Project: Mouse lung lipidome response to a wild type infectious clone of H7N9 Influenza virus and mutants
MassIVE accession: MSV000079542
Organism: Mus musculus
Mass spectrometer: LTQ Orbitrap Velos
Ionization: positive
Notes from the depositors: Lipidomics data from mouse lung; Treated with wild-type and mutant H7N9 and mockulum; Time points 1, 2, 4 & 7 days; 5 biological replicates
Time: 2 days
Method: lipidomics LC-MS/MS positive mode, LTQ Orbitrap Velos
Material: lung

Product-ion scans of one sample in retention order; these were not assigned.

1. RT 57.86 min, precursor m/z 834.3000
```text
* 775.5575 (100)
* 651.5450 (17)
* 774.5243 (15)
* 183.9842 (9)
* 445.0602 (6)
* 371.0501 (6)
* 355.0357 (6)
* 649.6110 (5)
* 757.1964 (5)
* 429.1376 (4)
```

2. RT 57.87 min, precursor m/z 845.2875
```text
* 705.6670 (100)
* 787.5994 (49)
* 786.6317 (27)
* 184.0461 (21)
* 704.7599 (11)
* 828.7126 (9)
* 827.8636 (7)
* 663.5925 (6)
* 802.7954 (6)
```

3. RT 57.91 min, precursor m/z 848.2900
```text
* 183.9695 (100)
* 788.6017 (73)
* 707.6471 (51)
* 789.6042 (45)
* 706.5880 (38)
* 771.3481 (22)
* 503.1238 (16)
* 830.7188 (15)
* 799.3859 (14)
* 184.8333 (13)
* 829.8203 (13)
* 561.6988 (12)
* 766.7349 (10)
* 570.4539 (8)
* 429.1085 (8)
* 517.5571 (8)
* 787.6129 (7)
* 790.6041 (7)
* 725.3131 (7)
* 566.4402 (6)
* 665.5672 (6)
* 801.7397 (6)
* 831.6047 (5)
* 705.7435 (5)
* 791.7389 (5)
* 701.5269 (5)
* 578.3477 (5)
* 564.3638 (4)
```

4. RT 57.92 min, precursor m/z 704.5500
```text
* 563.5883 (100)
* 365.2790 (32)
* 364.2665 (21)
* 366.2738 (19)
* 686.5850 (16)
* 340.3044 (9)
* 184.0312 (8)
* 341.2968 (6)
* 391.3000 (5)
* 339.3159 (5)
```

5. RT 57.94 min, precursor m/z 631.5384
```text
* 631.5410 (100)
* 613.5828 (92)
* 612.6398 (37)
* 264.1936 (36)
* 342.2534 (34)
* 341.2928 (18)
* 265.2068 (16)
* 614.5747 (14)
* 343.2111 (14)
* 571.5972 (9)
* 600.5909 (7)
* 573.5115 (6)
* 601.7315 (6)
* 585.9566 (5)
* 346.3196 (5)
* 595.5247 (5)
* 271.3113 (4)
* 541.4854 (4)
* 557.5440 (4)
* 319.2278 (4)
* 345.2628 (4)
* 267.2331 (4)
* 293.2716 (4)
* 379.2843 (4)
* 347.3141 (4)
```

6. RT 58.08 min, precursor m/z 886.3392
```text
* 826.6240 (100)
* 827.6682 (54)
* 868.8031 (47)
* 867.9204 (38)
* 825.7137 (25)
* 701.7091 (16)
* 183.8926 (12)
* 799.5554 (9)
* 702.6030 (8)
* 283.0494 (8)
* 843.6338 (8)
* 602.4233 (8)
* 823.8347 (7)
* 869.8673 (7)
* 828.6827 (7)
* 646.5936 (6)
* 837.1084 (5)
* 600.4087 (5)
* 478.4037 (5)
* 603.6678 (5)
* 703.6671 (5)
* 842.7169 (5)
* 608.5135 (5)
* 460.3380 (5)
* 804.6920 (4)
* 740.6967 (4)
* 797.8944 (4)
```

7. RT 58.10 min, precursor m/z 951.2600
```text
* 933.7709 (100)
* 913.7240 (76)
* 560.6427 (59)
* 932.9659 (55)
* 781.7727 (40)
* 852.7041 (36)
* 897.5651 (35)
* 683.7379 (32)
* 624.0984 (32)
* 762.5270 (32)
* 786.2302 (32)
* 810.9160 (30)
* 892.6973 (30)
* 612.6881 (28)
* 745.5178 (23)
* 881.7454 (19)
* 909.6134 (17)
* 919.9443 (16)
* 349.1252 (13)
* 905.6246 (11)
* 551.4056 (10)
* 275.2370 (9)
* 290.9240 (5)
```

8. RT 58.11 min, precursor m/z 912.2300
```text
* 357.0680 (100)
* 355.0688 (74)
* 356.0692 (54)
* 358.0668 (35)
* 361.0260 (34)
* 285.0089 (29)
* 287.0063 (28)
* 286.0090 (27)
* 359.0305 (25)
* 301.0577 (24)
* 343.0162 (24)
* 299.0596 (21)
* 300.0629 (19)
* 149.0452 (19)
* 281.0501 (17)
* 341.0182 (16)
* 283.0480 (16)
* 223.0649 (14)
* 224.0616 (13)
* 282.0500 (13)
* 360.0270 (12)
* 344.0184 (12)
* 155.8403 (11)
* 362.0275 (11)
* 184.0710 (10)
* 342.0192 (10)
* 203.1353 (9)
* 225.0529 (9)
```

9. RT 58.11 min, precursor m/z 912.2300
```text
* 373.0860 (100)
* 447.1328 (100)
* 357.1449 (62)
* 372.1400 (60)
* 342.9789 (58)
* 431.0905 (57)
* 371.1003 (53)
* 449.0924 (45)
* 355.0359 (42)
* 446.1723 (42)
* 283.0181 (42)
* 445.0444 (39)
* 282.1171 (37)
* 448.2567 (36)
* 356.2155 (35)
* 281.0344 (34)
* 521.2213 (33)
* 432.0745 (32)
* 430.0853 (30)
* 342.0707 (29)
* 375.0818 (29)
* 523.2106 (28)
* 429.1842 (27)
* 358.1015 (26)
* 433.1191 (22)
* 344.0172 (22)
* 268.9658 (21)
* 268.0966 (21)
```

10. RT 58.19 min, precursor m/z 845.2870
```text
* 785.5798 (100)
* 786.6313 (68)
* 660.5845 (15)
* 704.7155 (12)
* 801.6875 (11)
* 184.0293 (11)
* 703.6875 (9)
* 827.2236 (8)
* 802.6981 (7)
* 827.8716 (7)
* 661.7045 (6)
* 784.4719 (4)
```

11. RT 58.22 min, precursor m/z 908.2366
```text
* 355.0693 (100)
* 285.0094 (47)
* 359.0278 (44)
* 299.0614 (33)
* 281.0507 (31)
* 341.0178 (31)
* 223.0630 (17)
* 149.0447 (15)
* 225.0418 (11)
* 429.0881 (10)
* 266.9981 (9)
* 415.0365 (4)
```

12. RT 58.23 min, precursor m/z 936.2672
```text
* 429.1792 (100)
* 371.1389 (69)
* 445.2412 (48)
* 341.0983 (47)
* 355.1833 (38)
* 281.1062 (25)
* 917.9692 (18)
* 908.8773 (15)
* 431.1593 (14)
* 656.6837 (13)
* 795.9152 (13)
* 301.6764 (13)
* 651.4380 (12)
* 267.0106 (12)
* 519.2006 (12)
* 754.8468 (11)
* 567.1478 (11)
* 549.0851 (10)
* 855.8596 (9)
* 564.4102 (8)
* 841.5063 (8)
* 267.7677 (8)
* 614.5507 (7)
* 269.0714 (6)
* 764.3430 (6)
* 670.4253 (6)
* 281.8992 (6)
* 223.0203 (6)
```

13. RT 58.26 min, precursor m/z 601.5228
```text
* 545.5201 (100)
* 527.5182 (85)
* 583.5797 (46)
* 319.2587 (39)
* 509.5008 (33)
* 263.2367 (32)
* 339.2805 (30)
* 265.2267 (27)
* 582.5906 (18)
* 245.2142 (16)
* 337.2738 (12)
* 262.2397 (10)
* 503.4818 (10)
* 321.2870 (9)
* 264.2487 (9)
* 335.2562 (8)
* 247.2061 (7)
* 489.4293 (7)
* 433.4435 (7)
* 163.0905 (5)
* 447.5052 (5)
* 419.4232 (5)
* 149.0944 (5)
* 517.5090 (5)
* 519.4655 (5)
* 491.4992 (4)
* 301.2557 (4)
* 135.0596 (4)
```

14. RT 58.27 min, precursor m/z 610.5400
```text
* 355.0698 (100)
* 221.0842 (23)
* 285.0096 (16)
* 299.0618 (14)
* 281.0511 (11)
* 149.0448 (11)
* 239.0947 (10)
* 415.0366 (10)
* 400.9845 (8)
* 283.2633 (7)
* 418.9953 (5)
```

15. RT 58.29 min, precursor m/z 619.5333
```text
* 601.5198 (100)
* 527.5326 (34)
* 545.5250 (28)
* 339.2781 (5)
* 337.3008 (5)
* 602.4209 (5)
* 509.5370 (5)
* 583.5556 (5)
```

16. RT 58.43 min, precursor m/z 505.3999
```text
* 487.4032 (100)
* 283.0064 (39)
* 281.1261 (27)
* 417.0579 (26)
* 460.3578 (26)
* 488.3444 (14)
* 282.0108 (13)
* 447.3513 (10)
* 497.0735 (10)
* 446.4067 (9)
* 459.2556 (8)
* 429.3933 (8)
* 489.1682 (8)
* 445.4423 (8)
* 463.4311 (7)
* 151.0700 (6)
* 221.0535 (6)
* 442.3597 (6)
* 469.2856 (6)
* 431.5145 (6)
* 414.9197 (4)
* 413.3939 (4)
* 473.2845 (4)
* 470.4412 (4)
* 377.4436 (4)
* 448.4724 (4)
```

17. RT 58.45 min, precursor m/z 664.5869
```text
* 608.4649 (100)
* 607.5336 (12)
* 552.3793 (12)
* 609.1118 (5)
```

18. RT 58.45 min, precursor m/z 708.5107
```text
* 551.3281 (100)
* 607.3909 (67)
* 495.2658 (63)
* 663.4528 (15)
* 184.0732 (11)
```

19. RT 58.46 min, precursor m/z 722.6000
```text
* 184.0733 (100)
* 185.0770 (25)
* 598.5530 (14)
* 186.0777 (11)
```

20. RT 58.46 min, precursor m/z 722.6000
```text
* 183.9987 (100)
* 598.6090 (54)
* 185.0067 (29)
* 185.9744 (13)
```

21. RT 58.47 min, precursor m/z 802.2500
```text
* 184.0000 (100)
* 758.5811 (75)
* 759.5477 (67)
* 418.3045 (21)
* 677.6665 (19)
* 678.5599 (16)
* 661.6575 (13)
* 784.6610 (12)
* 660.6968 (11)
* 184.9757 (11)
* 783.7153 (9)
* 757.5759 (7)
* 742.6447 (7)
* 679.5885 (6)
* 385.3116 (6)
* 743.6713 (4)
```

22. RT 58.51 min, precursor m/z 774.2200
```text
* 237.0094 (100)
* 371.0509 (24)
* 184.0078 (22)
* 355.0359 (18)
* 731.5422 (14)
* 311.0630 (13)
* 632.5946 (10)
* 206.9777 (9)
* 429.0795 (9)
* 650.6028 (7)
* 385.0911 (7)
* 459.1095 (7)
* 633.5546 (6)
```

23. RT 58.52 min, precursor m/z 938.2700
```text
* 371.1298 (100)
* 373.1486 (73)
* 429.1394 (58)
* 447.2116 (57)
* 431.1345 (52)
* 355.2813 (39)
* 372.2167 (38)
* 251.9360 (38)
* 357.0778 (36)
* 356.1065 (35)
* 446.1419 (29)
* 266.9990 (26)
* 888.9623 (24)
* 281.0720 (21)
* 681.6683 (19)
* 921.1223 (19)
* 521.2660 (17)
* 325.1126 (16)
* 430.1010 (16)
* 502.9361 (16)
* 268.9450 (15)
* 417.1792 (15)
* 267.9566 (15)
* 919.6923 (14)
* 521.9137 (14)
* 282.3125 (14)
* 343.0787 (14)
* 753.4205 (14)
```

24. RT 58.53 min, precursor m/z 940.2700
```text
* 355.1537 (100)
* 922.8905 (100)
* 921.8750 (97)
* 447.2712 (87)
* 430.9283 (82)
* 357.0519 (80)
* 343.0681 (79)
* 880.3301 (77)
* 373.1378 (76)
* 448.1499 (76)
* 755.8315 (69)
* 372.0783 (65)
* 371.1329 (51)
* 341.1379 (46)
* 445.3406 (40)
* 433.4321 (38)
* 356.1331 (36)
* 266.9646 (35)
* 449.1599 (34)
* 879.3278 (32)
* 359.0322 (31)
* 492.2164 (30)
* 685.8789 (28)
* 283.0233 (27)
* 358.0938 (26)
* 756.5212 (26)
* 852.7156 (25)
* 891.3297 (25)
```

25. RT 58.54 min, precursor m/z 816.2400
```text
* 184.0732 (100)
* 185.0769 (23)
* 186.0776 (18)
* 124.9998 (7)
```

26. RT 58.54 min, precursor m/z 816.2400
```text
* 184.0329 (100)
* 757.6157 (61)
* 631.6191 (27)
* 185.0199 (26)
* 797.7698 (18)
* 186.0475 (18)
* 630.6370 (16)
* 675.6781 (13)
* 798.8137 (12)
* 773.6219 (11)
* 772.6080 (7)
* 756.7896 (7)
* 674.7339 (6)
* 432.4675 (5)
```

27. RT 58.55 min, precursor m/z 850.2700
```text
* 371.0619 (100)
* 373.0298 (76)
* 447.1082 (71)
* 790.6000 (66)
* 791.5648 (64)
* 355.0210 (58)
* 184.0286 (52)
* 445.1071 (50)
* 357.0257 (48)
* 372.1041 (46)
* 431.0662 (35)
* 446.1116 (35)
* 356.0248 (33)
* 280.9839 (32)
* 429.0894 (29)
* 266.9808 (27)
* 341.0557 (26)
* 521.1174 (24)
* 519.2413 (17)
* 341.9418 (17)
* 430.0857 (17)
* 520.2181 (16)
* 832.7311 (16)
* 342.9854 (15)
* 283.0136 (14)
* 268.9778 (12)
* 505.1538 (12)
* 831.7216 (11)
```

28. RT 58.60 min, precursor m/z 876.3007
```text
* 817.5994 (100)
* 858.7554 (68)
* 857.7056 (65)
* 371.0913 (52)
* 816.6122 (51)
* 815.6017 (40)
* 445.0400 (36)
* 184.1212 (32)
* 355.0592 (29)
* 577.4163 (26)
* 798.5989 (24)
* 429.2024 (22)
* 799.6119 (22)
* 341.0261 (18)
* 519.3730 (13)
* 503.1846 (12)
* 281.0903 (12)
* 578.4076 (10)
* 830.7739 (9)
* 813.5984 (9)
* 267.0266 (9)
* 693.7411 (7)
* 734.7687 (7)
* 185.0327 (6)
* 692.4952 (6)
* 592.3362 (6)
* 812.6460 (6)
* 478.4416 (6)
```

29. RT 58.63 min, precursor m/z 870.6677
```text
* 685.6294 (100)
* 811.6426 (63)
* 852.6760 (63)
* 812.6851 (29)
* 687.6165 (26)
* 729.6886 (23)
* 184.0326 (19)
* 810.7678 (15)
* 827.8180 (12)
* 853.5635 (10)
* 490.4998 (7)
* 834.7148 (6)
* 807.7319 (5)
* 768.7538 (5)
* 785.7510 (5)
* 772.7339 (4)
* 683.4800 (4)
* 824.8156 (4)
* 627.5007 (4)
* 530.4240 (4)
```

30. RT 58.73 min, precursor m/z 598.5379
```text
* 581.5344 (100)
* 563.5616 (80)
* 313.2486 (51)
* 580.6063 (37)
* 325.2756 (34)
* 299.2072 (20)
* 339.3526 (17)
* 535.4379 (16)
* 553.4936 (12)
* 562.8633 (7)
* 327.2587 (7)
* 311.2264 (7)
* 538.4388 (6)
* 517.5762 (5)
* 582.4725 (5)
* 356.3857 (5)
* 519.4714 (4)
```
